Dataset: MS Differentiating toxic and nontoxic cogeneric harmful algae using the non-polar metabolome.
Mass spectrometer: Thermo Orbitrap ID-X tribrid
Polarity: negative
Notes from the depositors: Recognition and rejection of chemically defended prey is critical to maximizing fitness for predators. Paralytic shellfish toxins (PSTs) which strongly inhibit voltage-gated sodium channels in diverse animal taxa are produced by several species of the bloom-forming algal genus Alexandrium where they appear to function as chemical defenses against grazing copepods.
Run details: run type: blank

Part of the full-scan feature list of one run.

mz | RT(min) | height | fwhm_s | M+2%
577.031 | 3.45 | 4.2e4 | 24 | -
577.011 | 3.46 | 5.0e4 | 13 | -
463.022 | 3.46 | 4.3e4 | 24 | -
379.020 | 3.46 | 4.1e4 | 3 | -
295.001 | 3.46 | 4.1e4 | 7 | -
218.989 | 3.47 | 7.5e4 | 9 | -
583.306 | 3.47 | 4.5e4 | 4 | -
581.308 | 3.47 | 4.3e4 | 3 | -
200.859 | 3.47 | 5.5e4 | 7 | -
383.014 | 3.48 | 4.5e4 | 6 | -
475.368 | 3.48 | 4.2e4 | 3 | -
380.999 | 3.48 | 4.2e4 | 8 | -
351.008 | 3.49 | 6.6e4 | 6 | -
865.514 | 3.49 | 4.7e4 | 6 | -
556.386 | 3.50 | 8.8e4 | 4 | -
336.993 | 3.50 | 5.0e4 | 6 | -
901.458 | 3.51 | 7.9e4 | 4 | -
356.998 | 3.52 | 4.9e4 | 8 | -
351.008 | 3.53 | 6.3e4 | 7 | -
525.372 | 3.53 | 4.8e4 | 3 | -
173.436 | 3.53 | 4.6e4 | 4 | -
488.999 | 3.53 | 4.1e4 | 6 | -
571.360 | 3.54 | 4.5e4 | 3 | -
295.001 | 3.54 | 4.0e4 | 5 | -
904.616 | 3.57 | 8.1e4 | 4 | -
467.422 | 3.57 | 5.1e4 | 5 | -
581.399 | 3.57 | 4.5e4 | 10 | -
774.574 | 3.58 | 6.5e4 | 5 | -
316.986 | 3.58 | 4.6e4 | 44 | -
1034.157 | 3.59 | 7.7e4 | 3 | 52
1040.123 | 3.59 | 7.4e4 | 3 | -
1042.121 | 3.59 | 5.2e4 | 6 | -
388.985 | 3.59 | 4.2e4 | 23 | -
239.060 | 3.60 | 1.1e5 | 4 | -
977.231 | 3.60 | 9.6e4 | 3 | 71
968.225 | 3.60 | 6.0e4 | 4 | 40
165.041 | 3.60 | 6.0e4 | 4 | -
223.029 | 3.60 | 4.8e4 | 2 | -
439.002 | 3.60 | 4.7e4 | 32 | -
1063.230 | 3.61 | 9.3e4 | 4 | -
